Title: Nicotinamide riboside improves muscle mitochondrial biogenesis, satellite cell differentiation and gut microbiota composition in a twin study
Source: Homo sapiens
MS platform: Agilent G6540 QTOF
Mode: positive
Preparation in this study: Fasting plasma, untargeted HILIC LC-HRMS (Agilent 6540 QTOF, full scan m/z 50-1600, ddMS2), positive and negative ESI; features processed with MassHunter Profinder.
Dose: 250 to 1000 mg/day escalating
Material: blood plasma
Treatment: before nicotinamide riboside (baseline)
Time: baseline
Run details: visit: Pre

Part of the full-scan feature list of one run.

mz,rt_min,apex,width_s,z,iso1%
742.401,0.45,2.1e4,2,1,39
208.170,0.45,2.1e4,4,-,-
399.251,0.45,1.6e4,2,1,20
369.352,0.45,1.3e4,2,-,-
198.185,0.45,1.0e4,4,-,-
728.385,0.45,9.9e3,2,-,-
366.373,0.45,9.6e3,3,-,-
254.212,0.45,6.4e3,2,-,-
209.155,0.45,6.4e3,2,-,-
401.341,0.45,5.5e3,2,-,-
445.369,0.45,4.0e3,2,-,-
256.227,0.45,3.9e3,3,-,-
896.297,0.45,3.6e3,2,-,-
242.176,0.45,3.5e3,2,-,-
718.401,0.45,3.5e3,3,-,-
754.400,0.45,3.2e3,2,-,-
480.256,0.45,2.8e3,3,-,-
568.297,0.46,2.6e6,2,1,27
585.272,0.46,5.9e5,2,1,36
640.319,0.46,1.4e5,2,1,29
577.483,0.46,1.4e5,3,1,36
281.248,0.46,1.2e5,2,1,22
816.423,0.46,7.5e4,2,1,39
392.192,0.46,7.2e4,2,1,16
584.264,0.46,7.0e4,3,-,-
595.494,0.46,6.6e4,3,1,39
299.259,0.46,6.0e4,2,1,20
575.467,0.46,5.7e4,2,1,37
579.498,0.46,5.6e4,2,1,35
279.232,0.46,4.6e4,2,1,20
622.309,0.46,4.5e4,3,1,30
299.140,0.46,4.1e4,2,1,18
177.055,0.46,3.3e4,3,1,11
336.326,0.46,3.0e4,2,1,25
223.097,0.46,2.9e4,3,1,11
593.478,0.46,2.6e4,3,1,38
561.487,0.46,2.1e4,2,1,40
597.507,0.46,2.0e4,2,1,40
619.492,0.46,2.0e4,3,1,37
312.159,0.46,1.7e4,2,-,-
573.452,0.46,1.6e4,2,-,-
595.308,0.46,1.6e4,2,1,39
297.243,0.46,1.5e4,3,1,22
557.456,0.46,1.5e4,2,1,34
436.219,0.46,1.4e4,2,1,23
352.321,0.46,1.3e4,2,-,-
635.466,0.46,1.1e4,3,1,41
591.462,0.46,1.0e4,2,-,-
464.213,0.46,1.0e4,2,-,-
354.336,0.46,9.6e3,2,-,-
149.023,0.46,9.5e3,3,-,-
405.373,0.46,9.4e3,2,1,28
524.272,0.46,9.0e3,2,1,33
263.238,0.46,8.6e3,2,-,-
386.218,0.46,8.3e3,2,-,-
581.240,0.46,7.5e3,2,1,49
450.234,0.46,6.7e3,2,-,-
888.445,0.46,6.3e3,2,-,-
430.244,0.46,5.7e3,4,-,-
712.339,0.46,5.6e3,2,-,-
315.251,0.46,5.5e3,2,-,-
551.270,0.46,5.4e3,2,-,-
435.348,0.46,5.0e3,3,-,-
475.298,0.46,4.8e3,4,1,39
583.256,0.46,4.7e3,2,-,-
334.309,0.46,4.7e3,3,-,-
368.317,0.46,4.6e3,2,-,-
547.519,0.46,4.5e3,3,-,-
214.181,0.46,3.3e3,6,-,-
397.237,0.46,3.3e3,2,-,-
547.435,0.46,3.3e3,4,-,-
403.356,0.46,3.2e3,2,-,-
589.447,0.46,3.1e3,2,-,-
495.403,0.46,3.0e3,2,-,-
474.270,0.46,2.9e3,2,-,-
363.309,0.46,2.9e3,4,-,-
342.193,0.46,2.9e3,2,-,-
611.496,0.46,2.7e3,2,-,-
870.437,0.46,2.6e3,2,-,-
492.323,0.46,2.5e3,3,-,-
439.378,0.46,2.4e3,3,-,-
466.242,0.46,2.4e3,2,-,-
320.171,0.47,8.8e4,2,1,15
286.144,0.47,5.2e4,2,1,20
521.420,0.47,2.6e4,3,1,33
641.545,0.47,1.3e4,3,1,37
424.364,0.47,1.2e4,2,1,25
295.227,0.47,1.2e4,3,-,-
468.389,0.47,1.1e4,3,-,-
380.338,0.47,9.6e3,2,1,32
617.475,0.47,9.6e3,2,1,46
639.530,0.47,8.4e3,3,-,-
469.390,0.47,7.9e3,2,-,-
556.297,0.47,7.5e3,2,-,-
549.449,0.47,7.2e3,2,-,-
519.405,0.47,7.0e3,3,1,40
523.435,0.47,6.3e3,2,1,43
496.275,0.47,6.2e3,2,-,-
539.432,0.47,6.1e3,2,-,-
633.451,0.47,6.1e3,2,1,55
326.305,0.47,6.0e3,2,-,-
277.216,0.47,5.8e3,3,-,-
303.144,0.47,4.1e3,2,-,-
99.044,0.47,4.1e3,2,-,-
225.185,0.47,4.0e3,3,-,-
493.388,0.47,3.8e3,2,-,-
637.513,0.47,3.8e3,2,-,-
251.201,0.47,3.4e3,2,-,-
417.231,0.47,3.4e3,2,-,-
503.408,0.47,3.2e3,2,-,-
253.216,0.47,3.1e3,2,-,-
541.453,0.47,2.8e3,2,-,-
463.341,0.47,2.5e3,3,-,-
491.371,0.47,2.4e3,4,-,-
609.477,0.47,2.4e3,3,-,-
415.212,0.48,2.2e4,2,-,-
432.239,0.48,1.2e4,2,-,-
183.078,0.48,1.2e4,2,-,-
324.203,0.48,8.3e3,2,-,-
512.416,0.48,7.9e3,3,1,27
315.135,0.48,6.7e3,4,-,-
556.443,0.48,5.4e3,4,-,-
698.359,0.48,5.4e3,2,-,-
302.139,0.48,4.9e3,2,-,-
672.378,0.48,4.5e3,2,-,-
417.336,0.48,4.4e3,2,-,-
284.128,0.48,3.1e3,4,-,-
315.194,0.48,3.1e3,2,-,-
433.330,0.48,2.9e3,6,-,-
573.333,0.48,2.8e3,4,-,-
387.194,0.49,4.6e4,2,1,22
431.316,0.49,2.2e4,2,1,33
207.160,0.49,2.2e4,2,-,-
200.165,0.49,1.7e4,2,-,-
109.101,0.49,5.9e3,2,-,-
471.349,0.49,5.7e3,2,-,-
127.112,0.49,3.5e3,2,-,-
848.485,0.49,3.3e3,2,-,-
457.333,0.49,3.2e3,4,-,-
639.320,0.49,2.8e3,4,-,-
182.058,0.50,2.0e4,2,-,-
165.031,0.50,1.2e4,2,-,-
338.181,0.50,1.0e4,2,1,22
447.310,0.50,8.8e3,2,-,-
406.206,0.50,4.0e3,2,-,-
288.253,0.50,3.9e3,2,-,-
514.286,0.51,8.7e4,2,1,22
655.317,0.51,1.8e4,2,1,37
762.414,0.51,7.0e3,4,-,-
332.332,0.51,5.5e3,2,-,-
388.393,0.51,4.7e3,2,-,-
470.261,0.51,3.8e3,2,-,-
512.270,0.51,3.4e3,6,-,-
201.055,0.51,3.3e3,4,-,-
322.185,0.51,3.3e3,3,-,-
266.160,0.52,3.6e4,2,1,13
249.134,0.52,3.1e4,2,1,15
316.118,0.52,2.3e4,2,-,-
140.107,0.52,6.9e3,2,-,-
304.300,0.52,5.2e3,2,-,-
158.154,0.52,4.4e3,14,-,-
547.220,0.52,4.0e3,4,1,27
536.272,0.52,2.7e3,3,-,-
251.187,0.52,2.7e3,2,-,-
342.246,0.52,2.4e3,2,-,-
284.332,0.53,9.5e3,2,-,-
473.327,0.53,5.6e3,2,-,-
301.118,0.53,3.8e3,4,-,-
111.117,0.53,3.0e3,3,-,-
135.116,0.53,2.8e3,2,-,-
357.279,0.54,2.0e4,2,1,28
513.355,0.54,9.0e3,2,-,-
318.133,0.54,8.2e3,2,-,-
240.145,0.54,6.2e3,2,-,-
396.223,0.54,3.9e3,2,-,-
350.326,0.54,2.6e3,11,-,-
160.079,0.55,5.8e3,2,-,-
136.112,0.55,5.5e3,13,-,-
289.118,0.55,4.5e3,2,-,-
211.144,0.55,3.9e3,3,-,-
257.222,0.55,3.8e3,2,-,-
582.277,0.55,3.3e3,2,-,-
198.053,0.56,5.4e4,2,-,-
181.026,0.56,3.6e4,2,-,-
225.064,0.56,1.1e4,2,-,-
156.102,0.56,1.0e4,2,-,-
363.217,0.56,6.1e3,2,-,-
370.208,0.56,5.1e3,2,-,-
197.129,0.56,5.0e3,2,-,-
169.134,0.56,3.3e3,2,-,-
442.226,0.57,9.1e3,2,1,26
595.347,0.57,5.5e3,2,-,-
230.247,0.57,4.4e3,2,-,-
400.379,0.57,3.1e3,2,-,-
202.086,0.57,3.0e3,2,-,-
593.334,0.57,3.0e3,2,-,-
442.160,0.58,5.4e3,2,-,-
294.110,0.58,5.2e3,2,-,-
372.347,0.58,2.8e3,3,-,-
597.363,0.58,2.5e3,2,-,-
